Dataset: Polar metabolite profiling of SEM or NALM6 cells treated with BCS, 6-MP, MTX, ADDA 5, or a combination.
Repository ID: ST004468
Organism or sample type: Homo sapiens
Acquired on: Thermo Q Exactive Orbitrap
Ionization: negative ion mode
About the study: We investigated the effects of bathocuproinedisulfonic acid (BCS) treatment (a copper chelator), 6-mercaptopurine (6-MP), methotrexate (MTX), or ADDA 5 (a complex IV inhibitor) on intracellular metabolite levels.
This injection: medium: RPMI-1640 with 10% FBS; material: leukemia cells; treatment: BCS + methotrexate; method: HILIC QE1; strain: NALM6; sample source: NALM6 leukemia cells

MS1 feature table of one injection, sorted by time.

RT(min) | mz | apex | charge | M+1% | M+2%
2.00 | 382.998 | 8.8e5 | - | - | -
2.00 | 503.974 | 8.8e5 | - | - | -
2.00 | 271.228 | 8.7e5 | - | - | -
2.00 | 261.967 | 8.4e5 | - | - | -
2.00 | 122.991 | 8.2e5 | - | - | -
2.00 | 290.991 | 8.1e5 | - | - | -
2.00 | 225.010 | 8.0e5 | - | - | -
2.00 | 151.981 | 7.9e5 | - | - | -
2.00 | 96.960 | 7.4e5 | - | - | -
2.00 | 334.002 | 7.1e5 | - | - | -
2.00 | 138.986 | 7.1e5 | - | - | -
2.00 | 416.948 | 6.8e5 | - | - | -
2.00 | 325.167 | 6.8e5 | - | - | -
2.00 | 233.057 | 6.8e5 | - | - | -
2.00 | 363.031 | 6.1e5 | - | - | -
2.00 | 324.003 | 6.0e5 | - | - | -
2.00 | 170.010 | 5.9e5 | - | - | -
2.00 | 373.992 | 5.6e5 | - | - | -
2.00 | 289.981 | 5.6e5 | - | - | -
2.00 | 316.012 | 5.6e5 | - | - | -
2.00 | 243.197 | 5.3e5 | - | - | -
2.00 | 241.181 | 5.3e5 | - | - | -
2.00 | 295.155 | 5.0e5 | - | - | -
2.00 | 318.998 | 4.6e5 | - | - | -
2.00 | 236.106 | 4.5e5 | - | - | -
2.00 | 512.993 | 4.5e5 | - | - | -
2.00 | 273.019 | 4.4e5 | - | - | -
2.00 | 488.992 | 4.0e5 | - | - | -
2.00 | 277.976 | 4.0e5 | - | - | -
2.00 | 426.955 | 3.9e5 | - | - | -
2.00 | 340.968 | 3.7e5 | - | - | -
2.00 | 232.964 | 3.7e5 | - | - | -
2.00 | 277.962 | 3.6e5 | - | - | -
2.00 | 236.998 | 3.5e5 | - | - | -
2.03 | 135.030 | 2.7e6 | - | - | -
2.05 | 128.035 | 5.1e6 | - | - | -
2.05 | 88.004 | 1.1e6 | - | - | -
2.05 | 150.018 | 4.5e5 | - | - | -
2.05 | 270.208 | 3.6e5 | - | - | -
2.07 | 682.013 | 8.0e5 | - | - | -
2.08 | 374.246 | 4.3e6 | 1 | 28 | -
2.08 | 171.139 | 3.5e6 | - | - | -
2.08 | 456.975 | 1.9e6 | 1 | 17 | 48
2.08 | 820.573 | 1.9e6 | - | - | -
2.08 | 255.114 | 1.4e6 | 1 | 10 | -
2.08 | 349.978 | 1.3e6 | - | - | -
2.08 | 229.959 | 1.1e6 | - | - | -
2.08 | 269.140 | 8.8e5 | 1 | 16 | -
2.08 | 846.588 | 8.4e5 | - | - | -
2.08 | 350.985 | 8.0e5 | - | - | -
2.08 | 500.279 | 7.7e5 | - | - | -
2.08 | 239.060 | 7.4e5 | - | - | -
2.08 | 792.541 | 7.1e5 | - | - | -
2.08 | 528.274 | 6.9e5 | 1 | 18 | -
2.08 | 763.563 | 6.6e5 | 1 | 60 | -
2.08 | 209.155 | 6.3e5 | - | - | -
2.08 | 498.290 | 5.9e5 | 1 | 27 | -
2.08 | 354.102 | 5.6e5 | - | - | -
2.08 | 253.145 | 5.5e5 | - | - | -
2.08 | 223.029 | 5.3e5 | - | - | -
2.08 | 249.150 | 4.6e5 | - | - | -
2.08 | 794.555 | 4.4e5 | - | - | -
2.08 | 251.484 | 4.1e5 | - | - | -
2.08 | 843.560 | 3.5e5 | - | - | -
2.11 | 85.004 | 2.1e6 | - | - | -
2.13 | 333.092 | 6.4e6 | 1 | 17 | 4
2.13 | 289.102 | 2.5e6 | 1 | 16 | -
2.13 | 584.358 | 5.6e5 | 1 | 33 | -
2.13 | 413.065 | 5.4e5 | - | - | -
2.13 | 639.900 | 5.3e5 | 1 | 35 | -
2.13 | 604.327 | 4.6e5 | - | - | -
2.13 | 551.958 | 3.8e5 | - | - | -
2.13 | 655.308 | 3.8e5 | - | - | -
2.13 | 448.308 | 3.6e5 | 1 | 25 | -
2.16 | 106.041 | 1.1e6 | - | - | -
2.16 | 83.025 | 1.1e6 | - | - | -
2.16 | 173.118 | 6.9e5 | - | - | -
2.19 | 272.063 | 6.8e6 | 1 | 14 | 11
2.19 | 129.092 | 5.7e6 | 1 | 7 | -
2.19 | 242.052 | 5.6e6 | 1 | 12 | 5
2.19 | 272.051 | 5.2e6 | 1 | 14 | 5
2.19 | 143.108 | 4.8e6 | 1 | 9 | -
2.19 | 228.161 | 4.0e6 | 1 | 13 | -
2.19 | 212.012 | 3.7e6 | - | - | -
2.19 | 151.010 | 3.6e6 | - | - | -
2.19 | 316.040 | 3.3e6 | 1 | 18 | 5
2.19 | 254.053 | 2.6e6 | - | - | -
2.19 | 378.024 | 2.4e6 | - | - | -
2.19 | 457.054 | 2.3e6 | 1 | 17 | -
2.19 | 150.002 | 2.2e6 | - | - | -
2.19 | 284.051 | 1.9e6 | 1 | 13 | -
2.19 | 123.015 | 1.8e6 | - | - | -
2.19 | 409.047 | 1.7e6 | 1 | 15 | -
2.19 | 214.009 | 1.2e6 | - | - | -
2.19 | 770.056 | 1.0e6 | - | - | -
2.19 | 138.002 | 9.8e5 | - | - | -
2.19 | 359.172 | 9.4e5 | - | - | -
2.19 | 221.082 | 9.2e5 | - | - | -
2.19 | 120.999 | 9.0e5 | - | - | -
2.19 | 376.062 | 8.9e5 | 1 | 16 | -
2.19 | 152.018 | 8.8e5 | - | - | -
2.19 | 254.023 | 8.4e5 | - | - | -
2.19 | 211.098 | 7.9e5 | - | - | -
2.19 | 167.038 | 7.8e5 | - | - | -
2.19 | 318.056 | 7.7e5 | - | - | -
2.19 | 185.119 | 7.7e5 | - | - | -
2.19 | 334.033 | 7.7e5 | - | - | -
2.19 | 556.327 | 7.4e5 | - | - | -
2.19 | 332.072 | 7.2e5 | - | - | -
2.19 | 279.045 | 6.6e5 | - | - | -
2.19 | 389.129 | 6.4e5 | - | - | -
2.19 | 288.045 | 6.1e5 | - | - | -
2.19 | 211.134 | 5.7e5 | - | - | -
2.19 | 177.092 | 5.5e5 | - | - | -
2.19 | 205.160 | 5.4e5 | - | - | -
2.19 | 201.114 | 4.6e5 | - | - | -
2.19 | 297.171 | 4.6e5 | - | - | -
2.19 | 198.004 | 4.5e5 | - | - | -
2.19 | 277.083 | 4.4e5 | - | - | -
2.19 | 443.039 | 4.4e5 | - | - | -
2.19 | 307.113 | 4.2e5 | - | - | -
2.19 | 258.172 | 4.1e5 | - | - | -
2.19 | 282.021 | 4.0e5 | - | - | -
2.19 | 318.968 | 4.0e5 | - | - | -
2.19 | 693.110 | 4.0e5 | 1 | 47 | -
2.19 | 136.023 | 3.8e5 | - | - | -
2.19 | 254.040 | 3.8e5 | - | - | -
2.19 | 226.182 | 3.6e5 | - | - | -
2.19 | 226.036 | 3.6e5 | - | - | -
2.19 | 184.979 | 3.5e5 | - | - | -
2.21 | 138.020 | 6.0e6 | - | - | -
2.21 | 268.073 | 5.8e6 | 1 | 15 | -
2.21 | 197.996 | 4.1e6 | - | - | -
2.21 | 165.041 | 3.1e6 | - | - | -
2.21 | 212.075 | 2.2e6 | 1 | 14 | -
2.21 | 171.103 | 2.0e6 | 1 | 10 | -
2.21 | 438.992 | 1.6e6 | 1 | 23 | 9
2.21 | 154.006 | 1.5e6 | 1 | 12 | 35
2.21 | 199.994 | 1.3e6 | - | - | -
2.21 | 276.012 | 7.5e5 | 2 | 27 | -
2.21 | 255.061 | 5.9e5 | - | - | -
2.21 | 224.039 | 5.5e5 | - | - | -
2.21 | 159.103 | 4.1e5 | - | - | -
2.21 | 277.010 | 3.6e5 | - | - | -
2.21 | 289.933 | 3.5e5 | - | - | -
2.21 | 237.125 | 3.5e5 | - | - | -
2.23 | 260.050 | 1.3e6 | 1 | 15 | -
2.23 | 323.035 | 1.2e6 | 1 | 11 | -
2.23 | 366.023 | 1.1e6 | 1 | 16 | -
2.23 | 362.046 | 9.1e5 | 1 | 17 | -
2.23 | 527.035 | 8.2e5 | 1 | 24 | -
2.23 | 393.982 | 7.5e5 | - | - | -
2.23 | 381.982 | 7.4e5 | - | - | -
2.23 | 526.167 | 7.4e5 | 1 | 29 | -
2.24 | 304.040 | 9.1e5 | 1 | 12 | -
2.24 | 163.077 | 8.1e5 | - | - | -
2.24 | 214.145 | 8.0e5 | - | - | -
2.24 | 81.046 | 4.9e5 | - | - | -
2.24 | 256.156 | 3.6e5 | - | - | -
2.24 | 348.001 | 3.5e5 | - | - | -
2.26 | 458.068 | 8.0e5 | 1 | 24 | -
2.26 | 400.062 | 4.8e5 | 1 | 14 | -
2.26 | 430.073 | 3.8e5 | 1 | 26 | -
2.26 | 348.067 | 3.7e5 | - | - | -
2.26 | 241.145 | 3.7e5 | - | - | -
2.27 | 334.051 | 5.9e6 | 1 | 13 | 5
2.27 | 115.077 | 3.0e6 | - | - | -
2.27 | 396.034 | 3.0e6 | 1 | 13 | 10
2.27 | 135.030 | 2.7e6 | - | - | -
2.27 | 133.041 | 1.7e6 | - | - | -
2.27 | 260.029 | 1.1e6 | 2 | 37 | -
2.27 | 471.992 | 9.6e5 | - | - | -
2.27 | 584.111 | 7.1e5 | - | - | -
2.27 | 519.070 | 6.9e5 | 1 | 48 | 20
2.27 | 157.087 | 6.5e5 | - | - | -
2.27 | 183.103 | 6.4e5 | - | - | -
2.27 | 661.057 | 4.8e5 | 1 | 35 | 10
2.27 | 373.992 | 4.4e5 | 1 | 13 | -
2.27 | 295.899 | 4.3e5 | - | - | -
2.27 | 96.970 | 4.1e5 | - | - | -
2.27 | 398.005 | 3.9e5 | - | - | -
2.27 | 490.882 | 3.5e5 | - | - | -
2.29 | 476.115 | 9.6e5 | 1 | 28 | -
2.29 | 428.002 | 8.3e5 | 1 | 29 | -
2.29 | 134.049 | 1.9e6 | - | - | -
2.29 | 135.061 | 1.7e6 | - | - | -
2.29 | 94.030 | 1.6e6 | - | - | -
2.29 | 112.041 | 1.5e6 | - | - | -
2.29 | 199.976 | 1.3e6 | - | - | -
2.29 | 95.025 | 1.3e6 | - | - | -
2.29 | 111.056 | 6.2e5 | - | - | -
2.29 | 253.047 | 5.3e5 | - | - | -
2.29 | 82.030 | 4.8e5 | - | - | -
2.29 | 85.030 | 4.2e5 | - | - | -
2.32 | 220.147 | 3.9e5 | - | - | -
2.35 | 236.003 | 2.7e6 | - | - | -
2.35 | 115.004 | 1.3e6 | - | - | -
2.35 | 174.017 | 6.2e5 | - | - | -
2.40 | 480.976 | 3.4e5 | 1 | 23 | 45
2.42 | 422.997 | 3.2e6 | 1 | 20 | 42
